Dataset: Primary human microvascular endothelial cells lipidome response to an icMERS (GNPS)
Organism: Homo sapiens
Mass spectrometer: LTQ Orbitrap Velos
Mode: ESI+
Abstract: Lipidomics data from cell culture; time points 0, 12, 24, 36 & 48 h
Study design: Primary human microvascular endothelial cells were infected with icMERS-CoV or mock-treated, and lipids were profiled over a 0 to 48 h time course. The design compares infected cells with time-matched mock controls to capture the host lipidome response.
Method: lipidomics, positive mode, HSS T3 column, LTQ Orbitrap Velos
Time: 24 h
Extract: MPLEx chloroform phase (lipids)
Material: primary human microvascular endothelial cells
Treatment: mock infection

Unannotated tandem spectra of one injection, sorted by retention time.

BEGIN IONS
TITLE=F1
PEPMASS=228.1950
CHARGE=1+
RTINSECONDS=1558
97.1225 30
151.1425 31
175.1599 390
193.1521 941
211.1559 999
END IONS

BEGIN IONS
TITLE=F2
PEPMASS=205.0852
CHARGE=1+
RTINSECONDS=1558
107.1406 49
147.0954 33
149.0655 999
187.1714 169
END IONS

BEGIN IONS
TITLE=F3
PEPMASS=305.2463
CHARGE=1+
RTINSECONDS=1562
95.0850 22
109.1008 43
135.0802 258
147.0801 47
149.0957 87
151.0750 288
161.0959 47
163.1113 24
165.0907 297
175.1113 354
177.1270 35
179.1065 25
189.1271 30
203.1425 55
217.1585 27
231.1741 27
287.2364 31
305.2466 999
END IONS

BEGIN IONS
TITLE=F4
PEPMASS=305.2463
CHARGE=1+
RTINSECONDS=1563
83.1166 150
123.1589 48
135.0732 427
139.1051 72
149.1091 260
151.0875 284
161.1180 48
163.1479 125
165.1398 425
175.1279 999
177.1565 205
179.1322 42
189.2204 61
191.1980 45
217.2430 100
221.2473 46
231.2333 80
287.2530 878
END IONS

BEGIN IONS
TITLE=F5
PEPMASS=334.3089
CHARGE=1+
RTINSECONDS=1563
95.0850 191
109.1008 167
123.1166 224
127.1115 96
141.1272 446
155.1428 70
166.1586 183
169.1585 237
180.1743 446
190.1586 76
204.1742 83
208.1692 151
218.1898 85
226.1799 87
236.2003 109
316.2991 212
317.2835 108
334.3094 999
END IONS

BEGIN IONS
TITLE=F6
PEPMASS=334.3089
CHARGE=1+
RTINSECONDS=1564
123.1274 60
141.1276 206
154.1271 62
166.2012 32
180.1573 79
190.2169 43
192.1961 44
194.1723 81
204.2350 51
206.2444 35
208.1937 317
218.1848 44
234.2412 32
246.2545 42
248.2696 35
260.2769 39
316.3355 999
317.2853 76
END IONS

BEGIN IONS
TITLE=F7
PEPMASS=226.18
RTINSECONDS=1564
93.0695 30
95.0851 77
107.0852 72
109.1009 19
121.1009 34
125.0958 19
131.0854 43
147.1168 27
149.1322 43
163.1479 150
173.1322 309
180.1744 104
181.1584 49
191.1428 106
198.1850 58
208.1693 230
209.1533 216
226.1799 999
END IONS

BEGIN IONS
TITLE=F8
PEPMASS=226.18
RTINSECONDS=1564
163.1714 37
173.1548 360
191.1636 384
208.1797 999
209.1404 566
END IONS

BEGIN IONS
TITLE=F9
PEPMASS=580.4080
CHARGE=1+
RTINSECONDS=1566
478.3815 20
496.3761 999
497.4064 25
524.3774 194
525.2631 27
562.4720 103
END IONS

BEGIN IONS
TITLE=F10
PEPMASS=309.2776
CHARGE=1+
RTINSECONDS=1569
95.0850 189
97.1006 78
109.1008 215
111.1164 101
113.0593 86
123.1165 189
137.1322 212
141.0907 55
151.1477 110
165.1270 80
165.1635 108
179.1428 65
179.1791 80
183.1376 200
207.1739 75
273.2569 53
291.2677 215
309.2777 999
END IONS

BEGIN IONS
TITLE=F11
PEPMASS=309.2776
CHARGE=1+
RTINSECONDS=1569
95.0746 51
109.0863 63
123.1010 69
137.1136 81
151.1194 77
165.1736 188
179.1277 106
183.1407 126
193.1644 77
197.1448 62
207.1479 107
211.1503 74
225.1562 103
239.2689 67
253.1782 51
263.2870 146
273.2454 129
291.2634 999
END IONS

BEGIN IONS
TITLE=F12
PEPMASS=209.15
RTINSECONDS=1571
81.1043 67
95.0869 72
99.1017 22
121.0967 28
133.1119 26
139.1701 39
149.0492 335
151.1498 21
153.1489 61
163.1752 139
165.1234 33
166.2124 43
167.0997 141
173.1614 618
191.1089 999
192.1950 88
END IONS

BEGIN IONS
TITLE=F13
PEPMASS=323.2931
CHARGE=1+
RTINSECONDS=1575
95.0851 501
97.1007 281
109.1008 809
111.1164 257
113.0593 972
123.0801 342
123.1165 772
127.0751 309
137.0959 421
137.1322 683
151.1114 314
151.1478 594
155.1065 385
165.1635 285
179.1427 278
277.2882 323
305.2831 499
323.2928 999
END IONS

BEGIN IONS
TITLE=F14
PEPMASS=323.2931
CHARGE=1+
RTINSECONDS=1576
123.1133 96
137.1620 112
151.1760 94
165.1837 106
169.1498 135
179.1819 95
183.1634 123
193.2328 103
197.1680 170
211.1842 154
225.1966 169
239.2218 255
249.2785 145
253.2316 142
267.2392 116
277.3153 359
287.2916 143
305.3140 999
END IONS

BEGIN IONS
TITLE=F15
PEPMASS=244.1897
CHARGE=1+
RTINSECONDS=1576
93.0694 38
95.0850 109
97.0645 35
97.1007 253
107.0852 107
109.1010 33
111.0802 64
111.1165 74
121.1008 154
123.1165 37
125.0959 59
135.1168 31
163.1478 999
181.1583 956
198.1849 147
209.1534 46
227.1638 358
244.1910 92
END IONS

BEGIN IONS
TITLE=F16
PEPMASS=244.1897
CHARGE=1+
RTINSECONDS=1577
163.1714 35
181.1782 101
198.2036 123
209.1844 24
216.2000 92
227.1791 999
END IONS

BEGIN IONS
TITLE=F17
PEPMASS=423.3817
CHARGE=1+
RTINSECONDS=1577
95.0850 203
97.1007 176
109.1008 511
111.0800 111
111.1164 172
121.1007 101
123.1165 397
137.1322 225
139.1115 103
149.1322 102
151.1478 348
163.1478 139
165.1634 104
177.1634 111
191.1790 123
205.1945 78
387.3609 199
405.3714 999
END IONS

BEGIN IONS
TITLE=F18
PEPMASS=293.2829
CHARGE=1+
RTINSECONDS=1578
95.0850 104
97.0643 62
97.1007 94
107.0852 57
109.1008 157
111.1164 73
121.1008 84
123.1166 164
125.0958 96
135.1165 53
137.1323 82
139.1114 52
149.1322 92
151.1479 57
167.1428 163
191.1791 123
275.2728 130
293.2813 999
END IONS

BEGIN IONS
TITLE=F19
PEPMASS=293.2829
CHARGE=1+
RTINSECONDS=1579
85.0994 64
95.0753 66
97.1096 106
109.1104 99
111.1502 70
123.1113 156
125.1520 63
137.1136 72
149.1265 101
165.1444 74
167.1352 337
177.1530 104
179.1664 73
191.1620 325
205.1742 65
209.2148 60
235.2748 89
275.2465 999
END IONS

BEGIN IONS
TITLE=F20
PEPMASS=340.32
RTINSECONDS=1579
95.0850 228
97.1006 174
102.0547 65
102.0910 73
109.1009 177
111.1163 75
123.1163 114
137.1333 62
267.2672 94
270.2787 79
281.2823 469
282.2784 52
283.2637 96
295.3010 125
298.3097 999
309.2782 120
312.3249 56
322.3097 512
END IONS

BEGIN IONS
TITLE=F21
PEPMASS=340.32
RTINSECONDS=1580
125.1353 26
137.1354 27
228.1653 40
252.2081 24
256.2596 31
265.3322 39
267.3049 69
270.3168 68
280.2251 88
284.3110 72
285.2490 33
298.3425 604
305.3495 61
308.2899 43
309.2800 246
312.2831 277
322.3161 999
323.3542 200
END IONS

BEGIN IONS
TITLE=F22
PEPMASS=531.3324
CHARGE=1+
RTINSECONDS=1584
109.1007 51
119.0859 24
121.1008 25
123.0800 32
140.1066 266
151.1468 33
250.1767 27
265.1764 137
309.1609 96
363.1369 32
377.3011 140
401.1852 26
404.2757 85
419.1944 90
419.2993 999
441.2544 44
473.3935 121
475.2593 412
END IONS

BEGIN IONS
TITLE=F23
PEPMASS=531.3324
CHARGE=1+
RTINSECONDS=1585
250.0559 21
325.0057 20
404.3607 28
419.2616 999
443.3567 22
471.2971 50
473.3826 93
475.2207 670
485.4649 30
487.3092 26
495.4056 48
496.4377 26
512.4548 24
513.4327 407
514.4354 66
END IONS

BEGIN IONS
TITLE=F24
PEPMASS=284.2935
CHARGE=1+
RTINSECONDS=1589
95.0260 26
135.1052 26
144.1331 26
186.0129 61
199.8210 109
214.1922 39
227.2033 35
228.2401 44
242.2446 55
248.2767 180
249.2859 64
265.1990 36
266.2670 999
267.2092 184
END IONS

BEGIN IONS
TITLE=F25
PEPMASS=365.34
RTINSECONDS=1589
95.0850 352
97.1008 177
109.1008 698
111.1165 222
121.1009 126
123.1166 999
125.1322 110
135.1166 128
137.1322 357
149.1319 154
151.1478 319
163.1479 135
165.1635 237
191.1792 124
245.1020 97
307.2989 441
323.3301 408
347.3289 366
END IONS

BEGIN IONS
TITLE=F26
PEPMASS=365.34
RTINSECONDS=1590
95.0895 37
109.1061 99
123.1250 181
151.1625 92
165.1430 61
179.1349 46
205.2054 61
239.2606 33
251.3073 34
253.1502 42
263.2190 36
289.3350 34
297.2175 94
305.3079 32
307.3424 287
309.3097 56
329.3488 142
347.3406 999
END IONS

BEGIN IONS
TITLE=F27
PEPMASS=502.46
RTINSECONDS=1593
140.1092 85
251.2169 54
311.2787 42
363.3354 667
364.3796 23
377.2111 56
389.3508 107
390.3782 999
391.4402 72
446.2961 44
457.3129 38
467.4358 47
484.3666 140
485.3550 233
493.5764 65
END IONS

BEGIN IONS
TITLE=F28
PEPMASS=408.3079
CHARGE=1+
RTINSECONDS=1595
123.0559 122
220.1643 176
221.1837 641
222.1218 203
248.2176 112
249.1934 279
250.1369 721
266.1678 529
294.2462 79
350.3323 69
352.3422 112
362.3267 536
363.3320 69
372.3992 102
389.3999 159
390.3411 999
391.2796 154
406.3172 147
END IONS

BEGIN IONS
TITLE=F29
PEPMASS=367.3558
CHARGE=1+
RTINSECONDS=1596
95.0850 404
97.1007 409
99.0803 105
109.1008 709
111.1165 499
121.1008 141
123.1165 999
125.1321 162
135.1164 106
137.1323 488
149.1319 138
151.1479 387
163.1477 156
165.1634 239
177.1635 101
191.1790 109
205.1951 117
311.1988 99
END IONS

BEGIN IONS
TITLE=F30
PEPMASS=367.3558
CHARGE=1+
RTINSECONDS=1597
95.1083 74
97.1113 79
109.0942 156
123.1020 295
137.1245 153
151.1443 174
165.1418 144
179.1573 80
191.2007 78
193.2125 127
205.1990 73
207.1735 102
225.2349 65
233.2119 50
307.3044 74
311.2496 113
331.3376 250
349.3482 999
END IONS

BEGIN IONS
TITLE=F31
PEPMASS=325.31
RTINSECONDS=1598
95.0851 159
97.1007 145
109.1009 255
111.1165 112
121.1009 79
123.1166 205
125.0958 70
125.1320 52
135.1166 62
137.1322 121
139.1115 56
149.1322 124
151.1479 83
163.1478 86
165.1637 53
289.2886 95
307.2986 103
325.3077 999
END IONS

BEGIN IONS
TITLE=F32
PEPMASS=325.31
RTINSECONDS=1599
97.1052 54
109.1182 80
111.1247 75
123.1277 140
125.1170 65
137.1107 122
149.1670 81
165.1801 63
177.1906 53
181.1712 60
191.2217 100
205.2275 56
241.2330 51
249.3144 77
269.2216 65
283.1968 108
289.3074 344
307.2910 999
END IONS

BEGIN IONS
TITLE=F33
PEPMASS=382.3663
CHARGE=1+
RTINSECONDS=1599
336.3340 18
340.3566 138
354.3724 702
364.3284 24
382.3672 999
END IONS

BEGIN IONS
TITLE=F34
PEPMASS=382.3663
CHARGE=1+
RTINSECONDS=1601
323.3731 26
326.3531 66
336.3887 85
340.3930 123
354.4004 999
355.3110 25
364.3610 287
365.3736 59
END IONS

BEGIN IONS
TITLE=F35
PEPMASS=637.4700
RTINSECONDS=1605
341.3436 21
353.2274 31
356.0012 26
377.8291 24
385.4558 23
393.1475 21
502.9348 110
525.2823 33
581.3301 979
582.3097 128
585.0968 33
607.0585 29
620.3579 25
629.1185 999
END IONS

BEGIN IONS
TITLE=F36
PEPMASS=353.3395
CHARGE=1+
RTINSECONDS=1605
95.0850 549
97.1007 488
109.1008 999
111.1165 601
121.1008 246
123.1165 892
125.1321 164
127.1115 206
135.1166 221
137.1322 493
149.1322 413
151.1478 598
163.1475 195
165.1634 272
169.1585 131
177.1633 181
191.1791 357
335.3303 190
END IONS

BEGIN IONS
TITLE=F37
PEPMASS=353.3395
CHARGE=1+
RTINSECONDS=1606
95.0906 67
97.0984 53
109.1113 131
111.1130 64
123.0870 145
137.1135 81
149.1050 62
151.1520 167
165.1541 102
179.1807 63
191.2265 138
193.1735 108
207.1774 61
233.2530 76
293.2390 79
309.3306 106
317.2985 325
335.3155 999
END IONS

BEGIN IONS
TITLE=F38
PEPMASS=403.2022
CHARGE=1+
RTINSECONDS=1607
123.0710 29
149.0874 59
151.1055 27
165.1580 34
217.1126 174
235.2246 27
281.3429 55
283.3223 40
291.2209 54
301.3240 35
329.2210 70
345.3928 39
347.1911 999
348.1963 61
357.3614 80
367.1880 56
385.3641 891
386.3972 50
END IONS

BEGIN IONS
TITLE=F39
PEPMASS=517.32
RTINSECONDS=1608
163.1490 37
205.2509 39
377.3693 55
387.1870 63
391.3791 55
403.3655 39
405.3911 84
443.4173 39
457.4635 109
459.4533 155
461.3378 328
471.4578 109
473.4091 63
481.3867 103
482.3427 41
485.3603 36
499.3606 999
500.3458 200
END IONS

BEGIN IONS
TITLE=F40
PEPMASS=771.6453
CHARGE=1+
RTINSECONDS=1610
195.0598 72
284.3018 95
371.0916 62
433.2963 100
459.2310 166
617.5161 80
641.5826 136
659.6831 107
673.6965 61
686.5869 66
697.5969 84
711.6345 113
713.6160 114
736.5800 999
753.8175 453
754.7084 356
762.5657 210
763.1909 60
END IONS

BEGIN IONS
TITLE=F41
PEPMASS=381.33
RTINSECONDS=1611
109.0685 55
123.0999 63
125.1057 41
137.1067 89
151.1444 57
165.1708 36
179.2131 34
195.1249 32
219.2407 33
237.2133 37
279.2151 42
295.3650 40
307.3022 35
321.2717 36
325.2881 384
335.3544 458
345.3717 108
363.3105 999
END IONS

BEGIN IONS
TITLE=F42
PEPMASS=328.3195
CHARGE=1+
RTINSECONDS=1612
95.0851 93
97.1008 65
109.1009 68
111.1165 32
123.1166 47
137.1324 19
156.1746 39
212.2372 33
249.2569 18
267.2674 74
268.2995 34
298.3105 44
300.3260 44
310.3099 540
311.2938 782
328.3210 999
END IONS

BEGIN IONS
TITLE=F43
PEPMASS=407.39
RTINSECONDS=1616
109.1410 64
123.1245 129
165.2048 57
191.2353 35
249.1988 41
263.2470 33
266.1792 48
267.2725 75
295.2181 47
309.2366 35
333.3354 43
347.3274 36
349.3250 72
351.3340 77
365.2586 44
371.3745 105
389.3447 999
390.4327 81
END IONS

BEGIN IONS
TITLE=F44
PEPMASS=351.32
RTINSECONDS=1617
109.0795 132
123.0801 114
137.1353 75
193.2470 49
207.2025 69
235.1864 51
239.2324 45
267.1797 69
275.3222 52
277.2982 45
293.2653 380
295.1244 86
305.3464 65
309.3860 57
315.2783 111
333.3337 999
334.2726 211
351.3215 311
END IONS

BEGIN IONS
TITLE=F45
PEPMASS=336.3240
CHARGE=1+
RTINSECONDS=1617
95.0850 486
97.1007 315
109.1009 575
111.1164 225
121.1007 140
123.1165 392
125.1322 91
135.1165 155
137.1323 250
149.1325 96
151.1479 234
161.1326 80
165.1634 133
169.1585 75
179.1799 73
301.2886 129
319.2975 256
336.3246 999
END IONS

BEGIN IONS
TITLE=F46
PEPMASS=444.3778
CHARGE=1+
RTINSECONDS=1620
177.1213 85
223.1710 105
224.2152 106
257.3013 67
286.1083 69
300.3748 210
311.3395 999
318.3349 62
345.4244 127
371.3639 80
381.4487 58
386.4550 101
387.1741 59
388.3115 210
425.7757 91
426.4837 570
427.3058 487
435.9717 67
END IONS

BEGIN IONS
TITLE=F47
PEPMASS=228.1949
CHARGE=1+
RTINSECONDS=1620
95.0850 543
97.0643 61
97.1007 208
109.1008 538
111.0799 82
119.0851 120
123.1166 80
133.1008 174
135.1163 75
137.0958 108
147.1164 101
149.1322 93
151.1477 150
175.1477 999
193.1582 642
210.1848 568
211.1689 279
228.1953 539
END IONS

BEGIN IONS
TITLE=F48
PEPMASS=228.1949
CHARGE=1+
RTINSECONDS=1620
95.0819 28
109.0929 28
151.1332 27
175.1548 398
193.1496 850
210.1856 133
211.1906 999
END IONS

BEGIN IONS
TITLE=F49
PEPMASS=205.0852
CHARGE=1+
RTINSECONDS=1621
107.1119 29
135.0874 871
149.0845 999
177.2082 98
187.1790 153
188.0349 21
201.1624 23
END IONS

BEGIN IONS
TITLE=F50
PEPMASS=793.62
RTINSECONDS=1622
221.1989 106
227.2729 108
266.1806 99
408.1635 999
466.3376 105
606.4843 157
608.6339 419
714.6503 249
716.6796 98
717.7359 104
731.6351 123
733.5401 219
735.5593 178
747.6029 144
759.7193 149
775.5907 415
776.5846 318
784.6022 131
END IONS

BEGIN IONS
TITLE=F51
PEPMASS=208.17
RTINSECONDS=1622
93.0696 17
93.9737 8
95.0852 29
107.0853 65
110.0965 11
124.1114 19
126.0917 11
131.0852 21
138.1266 9
147.1164 19
149.1320 67
163.1084 10
163.1481 51
173.1321 246
180.1739 53
190.1583 20
191.1427 322
208.1691 999
END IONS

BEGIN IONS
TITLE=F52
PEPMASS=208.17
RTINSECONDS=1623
128.0812 26
138.1199 20
173.1619 282
180.1565 557
190.1997 112
191.1666 999
END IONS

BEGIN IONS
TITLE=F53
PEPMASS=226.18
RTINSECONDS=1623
93.0694 31
95.0850 84
107.0852 79
109.1010 21
111.0801 25
121.1008 35
131.0851 46
147.1166 33
149.1321 47
163.1478 154
173.1321 326
180.1744 106
181.1583 54
191.1427 123
198.1849 60
208.1691 228
209.1531 240
226.1798 999
END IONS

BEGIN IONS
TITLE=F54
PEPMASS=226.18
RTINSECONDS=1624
163.2094 32
173.1057 397
191.1365 376
208.1568 999
209.1145 595
END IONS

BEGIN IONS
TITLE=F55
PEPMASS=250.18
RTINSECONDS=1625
69.0981 61
102.0677 55
136.0647 77
161.1645 457
165.1986 80
175.1618 78
177.0834 690
178.2180 67
179.2276 105
191.1037 77
192.1891 145
194.2171 498
204.2072 170
207.1620 172
215.1933 186
222.1438 189
232.2713 999
233.1225 524
END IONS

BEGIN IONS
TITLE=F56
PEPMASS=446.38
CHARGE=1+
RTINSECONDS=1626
149.1405 73
206.1269 139
226.2273 627
308.3524 118
319.2628 77
320.2253 160
324.2388 77
345.3991 117
346.3681 122
373.2405 111
390.4388 198
391.1978 77
401.4388 108
411.2840 103
428.3644 886
429.2513 999
430.0909 578
437.7194 126
END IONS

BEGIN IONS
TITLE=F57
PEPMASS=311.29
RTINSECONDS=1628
95.0826 60
97.1183 56
109.0592 71
111.0801 62
123.1058 93
125.0946 54
143.0739 54
149.1158 54
151.0978 94
167.1359 97
179.1618 50
191.2373 103
227.0353 48
241.1598 57
253.3046 65
255.1964 93
275.2664 288
293.2402 999
END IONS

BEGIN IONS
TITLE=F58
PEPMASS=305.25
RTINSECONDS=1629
123.1079 128
135.0853 286
149.1273 206
151.1513 174
161.1864 94
163.1648 136
165.1539 235
175.1360 929
177.1512 189
179.2093 88
193.2041 77
203.1684 191
207.2061 84
221.2144 93
247.3088 96
249.1807 94
263.1698 112
287.2941 999
END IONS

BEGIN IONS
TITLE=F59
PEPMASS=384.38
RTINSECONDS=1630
284.2311 23
324.4014 44
328.2856 30
356.4121 56
366.3682 999
367.3611 120
END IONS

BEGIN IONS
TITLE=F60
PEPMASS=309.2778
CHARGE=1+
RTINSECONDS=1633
95.0850 133
97.1007 78
109.1008 171
111.1165 74
121.1009 33
123.1165 181
137.1323 122
151.1478 70
155.1065 31
165.1267 33
165.1634 56
179.1426 36
179.1791 52
183.1376 32
207.1736 38
273.2566 30
291.2676 117
309.2780 999
END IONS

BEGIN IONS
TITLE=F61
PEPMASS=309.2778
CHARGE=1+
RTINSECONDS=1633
95.1273 64
97.1159 78
111.1328 79
123.1376 124
137.1635 112
151.1194 112
165.1908 159
183.1707 83
193.2354 81
197.2317 57
207.2369 86
221.2215 49
225.2107 102
239.2696 66
253.2134 54
263.2942 149
273.2812 117
291.3136 999
END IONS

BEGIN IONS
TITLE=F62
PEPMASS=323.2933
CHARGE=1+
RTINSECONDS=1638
95.0851 509
97.1008 256
109.1008 772
113.0593 948
123.0801 360
123.1165 777
127.0751 321
137.0959 361
137.1323 694
141.0908 255
151.1114 291
151.1478 593
155.1064 369
165.1635 294
179.1427 262
277.2883 278
305.2834 474
323.2929 999
END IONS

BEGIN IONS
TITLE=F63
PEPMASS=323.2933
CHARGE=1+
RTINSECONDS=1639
123.1292 94
137.1234 125
151.1962 110
165.1615 99
169.1668 123
179.1533 112
183.1588 128
193.1637 105
197.1925 171
211.2680 158
225.2103 180
239.2042 230
249.2832 154
253.2238 152
267.2361 132
277.2868 384
287.2546 122
305.2991 999
END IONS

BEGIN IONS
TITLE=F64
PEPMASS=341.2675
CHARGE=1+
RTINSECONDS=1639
117.0846 102
123.0738 32
137.1124 56
229.0188 192
239.2619 36
249.3066 49
267.2661 397
271.2951 42
280.2635 34
281.2170 144
285.3092 177
295.3084 41
296.3656 121
299.2390 269
309.2770 32
313.3578 96
323.3180 999
324.2106 83
END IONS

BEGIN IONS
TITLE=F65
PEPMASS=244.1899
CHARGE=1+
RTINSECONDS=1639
93.0693 30
95.0850 93
97.0644 49
97.1007 247
107.0851 99
109.1008 32
111.0800 70
111.1164 55
121.1008 178
123.1164 45
125.0958 57
135.1164 37
139.1114 31
163.1477 999
181.1582 989
198.1848 138
227.1637 372
244.1905 96
END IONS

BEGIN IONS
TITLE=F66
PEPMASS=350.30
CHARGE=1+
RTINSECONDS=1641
111.1408 39
122.1345 30
123.1577 86
137.1578 51
168.1017 32
169.1848 35
248.2581 86
251.2752 40
252.2103 38
265.3127 37
266.3354 40
280.1689 50
290.1537 55
292.3226 91
294.2629 94
314.3348 72
332.2928 799
333.4097 999
END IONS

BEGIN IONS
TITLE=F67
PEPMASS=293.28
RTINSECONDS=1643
71.0991 52
97.1300 150
109.1107 129
121.1339 61
125.1019 110
137.1283 108
139.1041 44
151.1600 88
153.1415 45
167.1689 407
177.1972 123
179.2107 80
191.1880 389
209.2243 67
249.2291 49
275.2685 999
275.9649 51
293.2837 59
END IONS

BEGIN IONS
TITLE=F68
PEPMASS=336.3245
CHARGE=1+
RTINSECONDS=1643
97.0170 296
124.0935 92
125.1250 102
147.1545 76
161.1936 106
166.1794 230
192.1941 216
194.1712 208
206.2166 249
208.2542 121
210.1887 173
220.1833 215
222.2597 122
248.2887 114
301.3633 145
306.3333 192
318.3025 999
319.3187 316
END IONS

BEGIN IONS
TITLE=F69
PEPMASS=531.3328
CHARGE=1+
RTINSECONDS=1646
95.0850 32
109.1008 40
123.1164 36
125.0950 29
140.1068 253
250.1761 36
265.1764 143
309.1604 70
377.3013 214
404.2763 95
418.2902 40
419.1935 59
419.2991 999
441.2588 30
443.2341 36
446.3600 101
473.3962 89
475.2596 401
END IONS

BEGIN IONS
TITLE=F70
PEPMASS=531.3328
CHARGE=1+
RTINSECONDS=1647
149.0544 21
250.2550 22
377.2387 72
401.1566 20
404.2549 36
405.3055 21
418.3343 23
419.2690 999
441.2940 26
446.4431 127
471.4327 30
473.3883 148
475.3464 568
495.4337 39
512.5353 22
513.4540 412
514.3118 70
END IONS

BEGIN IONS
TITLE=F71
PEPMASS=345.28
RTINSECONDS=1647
135.0805 6
149.0596 14
173.0959 15
177.0905 6
201.1271 199
215.1427 5
219.1375 22
289.0978 34
327.2675 8
345.2778 999
END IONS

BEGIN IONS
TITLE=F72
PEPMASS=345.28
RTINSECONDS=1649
135.1018 22
149.0793 43
163.1694 23
173.1226 58
189.1401 25
191.1667 32
201.1430 999
203.2179 30
217.2310 27
219.1288 114
233.1484 26
243.1625 32
261.2242 46
287.2898 28
289.1823 185
290.2312 23
327.3312 249
328.1858 22
END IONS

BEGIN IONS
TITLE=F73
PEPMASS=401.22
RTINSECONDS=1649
149.0595 11
289.0979 37
311.2936 245
312.2971 71
345.1606 392
370.3666 10
383.3308 10
401.2227 999
END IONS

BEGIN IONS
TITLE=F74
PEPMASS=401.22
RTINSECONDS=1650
149.1184 25
191.2273 32
216.2654 23
217.1665 27
233.0969 48
279.2387 36
289.1970 30
311.3333 715
312.3355 221
341.3435 26
345.1923 999
346.1757 54
355.3578 30
365.3687 40
370.3949 35
373.3395 23
383.3229 350
384.3679 83
END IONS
